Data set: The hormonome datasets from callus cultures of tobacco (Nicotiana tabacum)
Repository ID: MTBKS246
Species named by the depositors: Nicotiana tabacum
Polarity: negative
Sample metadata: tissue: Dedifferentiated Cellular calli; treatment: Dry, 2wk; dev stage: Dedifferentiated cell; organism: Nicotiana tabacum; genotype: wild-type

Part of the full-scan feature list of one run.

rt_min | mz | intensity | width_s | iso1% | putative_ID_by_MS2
6.06 | 291.135 | 3.9e4 | 5 | - |
6.09 | 289.112 | 2.1e3 | 6 | - |
6.09 | 291.172 | 1.1e3 | 4 | - |
6.10 | 289.051 | 1.1e4 | 4 | - |
6.13 | 291.182 | 4.8e4 | 4 | - |
6.15 | 289.103 | 3.1e3 | 5 | - |
6.16 | 291.008 | 8.7e2 | 3 | - |
6.21 | 290.988 | 1.3e3 | 3 | - |
6.23 | 289.112 | 2.4e3 | 3 | - |
6.28 | 289.075 | 2.6e4 | 9 | - |
6.29 | 289.156 | 5.4e3 | 6 | - |
6.29 | 290.988 | 1.6e3 | 6 | - |
6.30 | 289.051 | 4.7e3 | 4 | - |
6.34 | 291.145 | 4.6e4 | 8 | - |
6.35 | 289.113 | 6.9e3 | 5 | - |
6.38 | 291.182 | 5.7e3 | 7 | - |
6.40 | 289.037 | 2.3e3 | 4 | - |
6.41 | 291.197 | 1.9e3 | 6 | - |
6.42 | 290.988 | 1.6e3 | 5 | - |
6.43 | 289.061 | 2.1e4 | 5 | - |
6.44 | 291.091 | 1.4e5 | 6 | - |
6.51 | 291.171 | 6.4e3 | 3 | - |
6.51 | 289.129 | 1.8e5 | 7 | - |
6.52 | 291.073 | 9.2e3 | 2 | - |
6.52 | 289.166 | 3.5e5 | 15 | - |
6.54 | 291.135 | 1.7e7 | 5 | - |
6.56 | 289.051 | 2.3e5 | 9 | - |
6.56 | 289.120 | 7.8e4 | 9 | - |
6.58 | 289.142 | 2.0e3 | 3 | - |
6.58 | 289.140 | 2.0e3 | 3 | - |
6.64 | 291.055 | 7.4e3 | 8 | - |
6.65 | 291.171 | 3.9e3 | 6 | - |
6.65 | 289.075 | 1.2e4 | 9 | - |
6.66 | 289.121 | 1.0e4 | 4 | - |
6.67 | 291.197 | 1.5e3 | 4 | - |
6.67 | 289.104 | 2.5e3 | 2 | - |
6.70 | 291.145 | 1.4e4 | 5 | - |
6.70 | 289.093 | 4.2e4 | 7 | - |
6.71 | 291.099 | 4.1e4 | 5 | - |
6.74 | 289.129 | 3.8e5 | 10 | - |
6.74 | 291.182 | 1.1e4 | 5 | - |
6.81 | 291.160 | 2.1e3 | 4 | - |
6.86 | 289.120 | 1.3e4 | 7 | - |
6.87 | 291.096 | 3.2e5 | 5 | - |
6.88 | 291.067 | 5.5e4 | 5 | - |
6.88 | 289.002 | 7.5e3 | 5 | - |
6.89 | 291.145 | 1.0e5 | 6 | - |
6.92 | 289.038 | 1.3e3 | 3 | - |
6.92 | 291.109 | 3.0e4 | 8 | - |
6.94 | 289.104 | 4.9e3 | 8 | - |
6.96 | 291.160 | 2.3e3 | 10 | - |
6.97 | 289.039 | 1.4e3 | 3 | - |
6.99 | 291.181 | 2.7e4 | 6 | - |
7.02 | 291.036 | 1.4e3 | 3 | - |
7.03 | 291.072 | 2.4e3 | 7 | - |
7.05 | 289.075 | 2.6e4 | 8 | - |
7.09 | 291.135 | 1.4e5 | 8 | - |
7.13 | 291.099 | 4.0e4 | 6 | - |
7.16 | 291.091 | 1.4e5 | 7 | - |
7.17 | 289.166 | 1.4e5 | 9 | - |
7.17 | 289.062 | 3.9e4 | 37 | - |
7.20 | 291.009 | 3.1e3 | 6 | - |
7.20 | 291.171 | 2.8e3 | 6 | - |
7.21 | 289.012 | 1.2e4 | 9 | - |
7.21 | 291.065 | 5.1e3 | 11 | - |
7.21 | 289.112 | 2.7e3 | 8 | - |
7.23 | 289.147 | 1.6e3 | 6 | - |
7.24 | 291.123 | 1.1e3 | 2 | - |
7.25 | 291.172 | 1.2e3 | 3 | - |
7.33 | 289.083 | 3.9e4 | 5 | - |
7.34 | 291.181 | 2.9e3 | 5 | - |
7.34 | 291.172 | 1.1e3 | 4 | - |
7.35 | 291.127 | 3.8e3 | 7 | - |
7.36 | 289.120 | 9.6e4 | 4 | - |
7.37 | 289.093 | 7.4e4 | 5 | - |
7.38 | 291.160 | 1.9e3 | 9 | - |
7.39 | 290.988 | 2.0e3 | 5 | - |
7.40 | 291.008 | 1.0e3 | 2 | - |
7.44 | 291.008 | 1.4e3 | 2 | - |
7.47 | 291.091 | 2.2e5 | 4 | - |
7.48 | 289.129 | 2.5e5 | 6 | - |
7.48 | 289.166 | 1.5e5 | 6 | - |
7.52 | 137.052 | 8.3e3 | 4 | - |
7.53 | 141.056 | 2.4e4 | 9 | - |
7.53 | 141.019 | 2.1e4 | 71 | - |
7.54 | 136.991 | 1.9e3 | 3 | - |
7.55 | 137.019 | 2.0e3 | 2 | - |
7.55 | 136.999 | 1.2e3 | 5 | - |
7.57 | 141.060 | 5.0e2 | 3 | - |
7.58 | 140.994 | 8.7e2 | 7 | - |
7.59 | 137.036 | 3.0e3 | 11 | - |
7.66 | 137.020 | 3.8e4 | 6 | - |
7.67 | 140.986 | 3.8e4 | 3 | - |
7.70 | 136.991 | 1.8e3 | 2 | - |
7.70 | 137.044 | 1.4e3 | 16 | - |
7.71 | 137.035 | 2.9e3 | 4 | - |
7.77 | 137.007 | 6.4e2 | 3 | - |
7.78 | 137.097 | 1.2e3 | 5 | - |
7.79 | 137.036 | 2.9e3 | 8 | - |
7.80 | 137.004 | 2.2e3 | 4 | - |
7.81 | 140.986 | 3.3e4 | 2 | - |
7.85 | 137.029 | 1.8e3 | 11 | - |
7.87 | 140.986 | 3.5e4 | 4 | - |
7.87 | 137.061 | 1.5e4 | 8 | - |
7.88 | 141.092 | 1.2e4 | 10 | - |
7.90 | 140.986 | 3.2e4 | 9 | - |
7.90 | 137.097 | 6.3e2 | 3 | - |
7.94 | 141.043 | 2.8e3 | 3 | - |
7.96 | 141.043 | 5.4e3 | 3 | - |
7.96 | 141.070 | 9.8e2 | 2 | - |
7.96 | 141.039 | 9.1e2 | 2 | - |
7.96 | 137.035 | 3.0e3 | 8 | - |
7.96 | 136.974 | 9.8e2 | 5 | - |
7.97 | 141.007 | 6.9e2 | 2 | - |
8.01 | 137.018 | 6.4e3 | 6 | - |
8.01 | 137.043 | 2.3e3 | 3 | - |
8.01 | 141.050 | 1.1e6 | 8 | - |
8.04 | 137.019 | 1.3e4 | 4 | - |
8.06 | 137.029 | 1.5e4 | 4 | - |
8.07 | 140.986 | 1.7e4 | 3 | - |
8.09 | 137.024 | 3.0e6 | 9 | - |
8.12 | 137.019 | 1.8e4 | 5 | - |
8.12 | 137.033 | 6.6e3 | 7 | - |
8.15 | 137.010 | 7.7e3 | 2 | - |
8.15 | 137.004 | 4.9e3 | 2 | - |
8.17 | 137.035 | 4.6e3 | 2 | - |
8.19 | 140.986 | 3.8e4 | 6 | - |
8.22 | 141.067 | 7.8e2 | 5 | - |
8.22 | 137.061 | 4.5e3 | 21 | - |
8.25 | 136.991 | 2.1e3 | 10 | - |
8.25 | 137.097 | 2.1e3 | 6 | - |
8.32 | 137.035 | 2.9e3 | 14 | - |
8.34 | 136.999 | 1.0e3 | 14 | - |
8.34 | 141.067 | 6.2e2 | 4 | - |
8.38 | 140.986 | 3.6e4 | 5 | - |
8.39 | 137.030 | 1.4e3 | 6 | - |
8.45 | 137.049 | 2.9e3 | 8 | - |
8.47 | 137.052 | 2.5e3 | 8 | - |
8.49 | 140.994 | 8.0e2 | 8 | - |
8.52 | 141.067 | 5.5e2 | 3 | - |
8.54 | 137.029 | 1.1e3 | 2 | - |
8.56 | 137.097 | 1.4e3 | 8 | - |
8.56 | 137.030 | 9.3e2 | 2 | - |
8.57 | 140.986 | 3.3e4 | 3 | - |
8.60 | 137.061 | 2.4e3 | 6 | - |
8.61 | 141.092 | 1.7e4 | 9 | - |
8.61 | 137.044 | 1.4e3 | 8 | - |
8.62 | 141.056 | 1.1e4 | 11 | - |
8.64 | 136.999 | 1.5e3 | 4 | - |
8.64 | 137.004 | 1.2e3 | 6 | - |
8.65 | 137.019 | 7.9e2 | 3 | - |
8.66 | 137.036 | 2.6e3 | 10 | - |
8.72 | 349.114 | 4.6e4 | 8 | - |
8.74 | 347.089 | 1.1e4 | 5 | - |
8.77 | 349.069 | 2.2e3 | 4 | - |
8.77 | 347.147 | 6.5e3 | 6 | - |
8.81 | 347.071 | 3.7e3 | 4 | - |
8.81 | 349.187 | 4.6e5 | 6 | - |
8.85 | 347.102 | 1.9e5 | 5 | - |
8.86 | 349.057 | 6.7e4 | 8 | - |
8.88 | 349.151 | 2.5e5 | 18 | - |
8.90 | 347.172 | 6.3e5 | 12 | - |
8.93 | 349.142 | 1.3e4 | 12 | - |
8.96 | 349.081 | 1.8e3 | 2 | - |
8.97 | 347.125 | 8.0e4 | 5 | - |
8.98 | 349.105 | 1.0e4 | 8 | - |
9.00 | 347.102 | 1.6e5 | 5 | - |
9.02 | 347.162 | 5.1e4 | 14 | - |
9.03 | 349.187 | 3.8e5 | 6 | - |
9.05 | 349.163 | 1.5e6 | 5 | - |
9.13 | 347.135 | 5.3e4 | 22 | - |
9.17 | 347.116 | 4.7e4 | 14 | - |
9.20 | 349.094 | 1.4e6 | 5 | - |
9.21 | 349.187 | 4.7e5 | 6 | - |
9.22 | 347.080 | 1.4e4 | 8 | - |
9.30 | 347.171 | 2.9e5 | 14 | - |
9.30 | 349.178 | 8.8e3 | 10 | - |
9.40 | 347.125 | 3.5e6 | 5 | - |
9.40 | 349.131 | 1.0e5 | 6 | - |
9.42 | 347.134 | 2.3e5 | 6 | - |
9.44 | 349.167 | 1.3e3 | 3 | - |
9.48 | 347.115 | 3.6e5 | 4 | - |
9.54 | 179.056 | 7.2e3 | 11 | - |
9.54 | 179.108 | 2.3e3 | 14 | - |
9.55 | 174.102 | 5.4e2 | 2 | - |
9.61 | 178.994 | 3.8e3 | 119 | - |
9.64 | 179.088 | 3.0e4 | 7 | - |
9.67 | 179.065 | 6.4e2 | 2 | - |
9.71 | 179.119 | 1.9e4 | 5 | - |
9.81 | 179.002 | 1.7e3 | 5 | - |
9.83 | 174.085 | 1.1e5 | 7 | - |
9.86 | 174.122 | 3.3e3 | 5 | - |
9.86 | 174.078 | 8.2e2 | 4 | - |
9.88 | 179.108 | 9.9e2 | 5 | - |
9.91 | 174.096 | 8.7e2 | 8 | - |
9.91 | 179.014 | 4.2e4 | 12 | - |
9.96 | 179.002 | 1.0e3 | 2 | - |
9.99 | 178.978 | 3.4e4 | 44 | - |
10.02 | 179.056 | 7.6e3 | 71 | - |
10.03 | 174.122 | 9.1e2 | 2 | - |
10.03 | 178.999 | 4.9e3 | 119 | - |
10.07 | 179.035 | 2.2e5 | 10 | - |
10.07 | 174.102 | 4.6e2 | 2 | - |
10.11 | 179.048 | 8.2e4 | 7 | - |
10.12 | 174.122 | 1.2e3 | 3 | - |
10.18 | 179.083 | 1.4e3 | 11 | - |
10.20 | 179.002 | 1.1e4 | 6 | - |
10.20 | 179.010 | 8.4e3 | 41 | - |
10.29 | 174.049 | 2.4e3 | 4 | - |
10.29 | 179.119 | 1.7e4 | 6 | - |
10.32 | 174.097 | 2.7e3 | 8 | - |
10.35 | 174.041 | 2.5e3 | 38 | - |
10.36 | 179.046 | 1.3e3 | 5 | - |
10.38 | 173.987 | 7.0e3 | 6 | - |
10.40 | 174.122 | 5.2e3 | 8 | - |
10.44 | 179.071 | 4.2e4 | 10 | - |
10.44 | 179.060 | 5.9e3 | 6 | - |
10.46 | 179.108 | 1.5e3 | 9 | - |
10.51 | 179.046 | 1.4e3 | 10 | - |
10.58 | 174.028 | 2.1e3 | 9 | - |
10.59 | 179.088 | 1.8e5 | 8 | - |
10.65 | 174.085 | 4.1e4 | 8 | - |
10.69 | 174.110 | 1.4e3 | 4 | - |
10.71 | 174.056 | 1.7e4 | 8 | - | C10H8NO2-
10.76 | 179.108 | 2.0e3 | 12 | - |
10.91 | 178.978 | 1.3e4 | 5 | - |
10.92 | 174.049 | 2.0e3 | 8 | - |
10.96 | 174.110 | 1.4e3 | 6 | - |
10.99 | 179.063 | 2.1e3 | 4 | - |
11.02 | 179.081 | 6.4e2 | 5 | - |
11.03 | 179.087 | 7.2e2 | 3 | - |
11.06 | 174.056 | 1.2e4 | 20 | - | C10H8NO2-
11.09 | 174.020 | 4.2e3 | 17 | - |
11.10 | 174.085 | 2.6e4 | 9 | - |
11.11 | 179.060 | 1.6e3 | 4 | - |
11.14 | 179.062 | 2.3e3 | 3 | - |
11.15 | 174.077 | 4.3e3 | 8 | - |
11.17 | 178.978 | 2.4e4 | 24 | - |
11.21 | 179.071 | 4.4e5 | 8 | - |
11.24 | 179.027 | 9.4e2 | 4 | - |
11.29 | 174.122 | 1.3e4 | 12 | - |
11.31 | 179.026 | 1.9e3 | 2 | - |
11.32 | 179.056 | 5.9e3 | 27 | - |
11.37 | 174.056 | 5.4e3 | 11 | - |
11.38 | 179.035 | 6.9e5 | 9 | - |
11.42 | 179.046 | 2.9e3 | 4 | - |
11.52 | 263.150 | 4.8e3 | 5 | - |
11.53 | 263.129 | 3.8e3 | 16 | - |
11.54 | 269.103 | 9.8e4 | 6 | - |
11.56 | 263.069 | 1.3e3 | 4 | - |
11.61 | 269.139 | 9.1e4 | 16 | - |
11.61 | 263.056 | 8.8e3 | 17 | - |
11.66 | 263.041 | 2.7e3 | 12 | - |
11.70 | 269.049 | 2.1e3 | 5 | - |
11.70 | 269.114 | 1.1e3 | 2 | - |
11.70 | 263.104 | 3.7e3 | 16 | - |
11.71 | 263.092 | 2.5e4 | 17 | - |
11.73 | 269.088 | 4.9e3 | 24 | - |
11.73 | 269.123 | 9.9e2 | 3 | - |
11.75 | 263.140 | 2.7e3 | 8 | - |
11.76 | 263.069 | 2.4e3 | 4 | - |
11.77 | 263.041 | 2.5e3 | 3 | - |
11.79 | 269.059 | 1.7e3 | 5 | - |
11.82 | 269.249 | 1.2e3 | 6 | - |
11.91 | 263.037 | 5.1e3 | 8 | - |
11.95 | 269.139 | 1.6e5 | 9 | - |
11.98 | 263.112 | 4.9e3 | 9 | - |
11.98 | 263.069 | 2.3e3 | 12 | - |
12.02 | 269.077 | 1.1e5 | 5 | - |
12.03 | 263.104 | 3.7e3 | 8 | - |
12.07 | 263.150 | 1.3e4 | 23 | - |
12.07 | 269.167 | 4.1e3 | 7 | - |
12.12 | 269.093 | 1.9e4 | 5 | - |
12.12 | 269.115 | 2.7e3 | 4 | - |
12.13 | 263.129 | 9.1e4 | 6 | - |
12.19 | 269.103 | 1.9e5 | 10 | - |
12.22 | 263.069 | 1.7e3 | 6 | - |
12.26 | 269.088 | 5.2e3 | 11 | - |
12.27 | 269.176 | 1.2e4 | 6 | - |
12.30 | 269.123 | 7.2e3 | 5 | - |
12.33 | 269.114 | 1.3e3 | 4 | - |
12.33 | 263.150 | 1.2e6 | 6 | - |
12.39 | 269.093 | 4.1e4 | 5 | - |
12.42 | 269.159 | 1.8e3 | 4 | - |
12.44 | 269.249 | 1.2e3 | 5 | - |
12.49 | 269.150 | 8.0e3 | 5 | - |
12.50 | 263.165 | 1.7e3 | 4 | - |
12.52 | 269.058 | 2.5e3 | 4 | - |
12.52 | 263.035 | 1.5e3 | 8 | - |
12.52 | 263.069 | 1.3e3 | 8 | - |
12.53 | 269.076 | 8.8e2 | 2 | - |
12.55 | 262.976 | 2.8e3 | 16 | - |
12.58 | 269.115 | 1.7e3 | 4 | - |
12.59 | 263.092 | 2.8e4 | 14 | - |
12.62 | 269.006 | 1.2e3 | 2 | - |
12.64 | 263.077 | 5.3e4 | 6 | - |
12.65 | 269.078 | 3.9e3 | 6 | - |
12.66 | 269.059 | 1.9e3 | 9 | - |
12.71 | 269.150 | 5.6e3 | 9 | - |
12.71 | 263.070 | 2.8e3 | 10 | - |
12.75 | 269.103 | 7.8e4 | 7 | - |
12.81 | 269.114 | 1.4e3 | 4 | - |
12.81 | 269.167 | 9.4e2 | 2 | - |
12.88 | 263.129 | 1.9e4 | 6 | - |
12.88 | 263.176 | 3.2e3 | 4 | - |
12.89 | 269.176 | 1.3e4 | 8 | - |
12.89 | 263.139 | 4.0e3 | 5 | - |
12.92 | 269.060 | 4.3e3 | 6 | - |
12.93 | 263.077 | 5.8e4 | 6 | - |
12.95 | 269.130 | 7.3e4 | 5 | - |
12.95 | 263.069 | 1.8e3 | 6 | - |
12.99 | 263.165 | 1.4e4 | 5 | - |
13.01 | 269.140 | 1.8e5 | 8 | - |
13.02 | 263.069 | 2.2e3 | 5 | - |
13.05 | 262.976 | 1.5e3 | 2 | - |
13.07 | 269.166 | 8.1e5 | 5 | - |
13.10 | 268.999 | 1.2e3 | 5 | - |
13.12 | 263.129 | 6.6e5 | 6 | - |
13.14 | 269.006 | 1.2e3 | 2 | - |
13.16 | 269.067 | 2.7e3 | 8 | - |
13.16 | 263.025 | 2.7e3 | 4 | - |
13.18 | 269.025 | 3.0e3 | 9 | - |
13.20 | 263.105 | 3.2e3 | 18 | - |
13.24 | 263.165 | 2.1e3 | 5 | - |
13.24 | 263.035 | 2.0e3 | 6 | - |
13.27 | 268.999 | 3.4e4 | 7 | - |
13.30 | 263.069 | 1.3e3 | 3 | - |
13.31 | 269.103 | 4.6e4 | 8 | - |
13.38 | 269.114 | 9.0e3 | 10 | - |
13.38 | 269.129 | 1.4e3 | 2 | - |
13.39 | 263.069 | 1.2e3 | 9 | - |
13.41 | 269.176 | 2.2e4 | 7 | - |
13.45 | 263.035 | 1.8e3 | 3 | - |
13.50 | 269.006 | 1.2e3 | 3 | - |
13.50 | 263.056 | 5.6e3 | 22 | - |
13.53 | 269.082 | 7.9e3 | 8 | - |
13.54 | 268.999 | 2.0e4 | 7 | - |
13.54 | 263.069 | 1.1e3 | 5 | - |
13.57 | 263.077 | 3.9e4 | 11 | - |
13.59 | 269.159 | 2.0e3 | 10 | - |
13.60 | 269.151 | 1.6e3 | 6 | - |
13.65 | 269.006 | 1.0e3 | 2 | - |
13.66 | 263.069 | 2.4e3 | 6 | - |
13.66 | 269.167 | 1.3e3 | 6 | - |
13.67 | 269.114 | 7.4e3 | 10 | - |
13.68 | 263.104 | 5.1e3 | 5 | - |
13.68 | 269.122 | 1.3e3 | 3 | - |
13.68 | 263.035 | 1.7e3 | 5 | - |
13.71 | 262.988 | 9.5e3 | 7 | - |
13.73 | 263.077 | 7.1e4 | 8 | - |
13.77 | 263.096 | 7.3e4 | 6 | - |
13.78 | 269.150 | 3.7e3 | 5 | - |
13.78 | 269.040 | 1.5e3 | 2 | - |
13.79 | 269.129 | 1.5e3 | 3 | - |
13.79 | 269.168 | 1.2e3 | 3 | - |
13.82 | 269.151 | 2.7e3 | 2 | - |
13.84 | 263.140 | 1.5e3 | 7 | - |
13.84 | 263.105 | 1.4e3 | 6 | - |
13.85 | 269.082 | 4.7e4 | 6 | - |
13.92 | 269.046 | 2.3e3 | 6 | - |
13.95 | 263.041 | 2.5e3 | 21 | - |
13.97 | 269.139 | 1.0e6 | 6 | - |
13.97 | 263.095 | 3.8e4 | 5 | - |
14.00 | 263.140 | 1.2e3 | 4 | - |
14.01 | 263.106 | 3.6e3 | 6 | - |
14.01 | 269.067 | 2.4e3 | 11 | - |
14.02 | 263.069 | 1.5e3 | 5 | - |
14.07 | 268.999 | 9.7e3 | 7 | - |
14.09 | 263.150 | 3.2e4 | 13 | - |
14.19 | 262.992 | 1.0e3 | 3 | - |
14.19 | 269.005 | 1.5e3 | 5 | - |
14.19 | 269.047 | 1.2e3 | 2 | - |
14.19 | 269.248 | 9.1e2 | 3 | - |
14.22 | 269.123 | 9.0e2 | 2 | - |
14.24 | 263.035 | 1.8e3 | 4 | - |
14.24 | 263.140 | 1.4e3 | 3 | - |
14.27 | 269.176 | 5.2e4 | 9 | - |
14.32 | 263.140 | 1.2e3 | 2 | - |
14.33 | 269.088 | 9.6e3 | 74 | - |
14.33 | 263.041 | 2.5e3 | 15 | - |
14.36 | 269.082 | 1.5e3 | 6 | - |
14.43 | 263.006 | 1.9e4 | 7 | - |
14.46 | 269.076 | 3.4e3 | 5 | - |
14.47 | 263.165 | 1.3e3 | 3 | - |
14.53 | 209.009 | 4.1e3 | 91 | - |
14.56 | 208.984 | 1.9e3 | 5 | - |
14.57 | 214.003 | 1.8e3 | 14 | - |
14.57 | 214.036 | 9.8e2 | 3 | - |
14.58 | 214.080 | 1.1e3 | 7 | - |
14.60 | 208.940 | 1.7e3 | 9 | - |
14.61 | 214.117 | 7.4e4 | 6 | - |
14.67 | 209.056 | 1.5e3 | 4 | - |
14.67 | 209.013 | 9.9e2 | 3 | - |
14.69 | 214.145 | 2.8e5 | 8 | - |
14.71 | 214.088 | 2.4e3 | 8 | - |
14.73 | 214.051 | 7.2e2 | 2 | - |
14.75 | 209.067 | 1.1e4 | 148 | - |
14.77 | 209.014 | 1.2e3 | 5 | - |
14.80 | 209.020 | 6.5e2 | 2 | - |
14.83 | 214.063 | 1.4e3 | 4 | - |
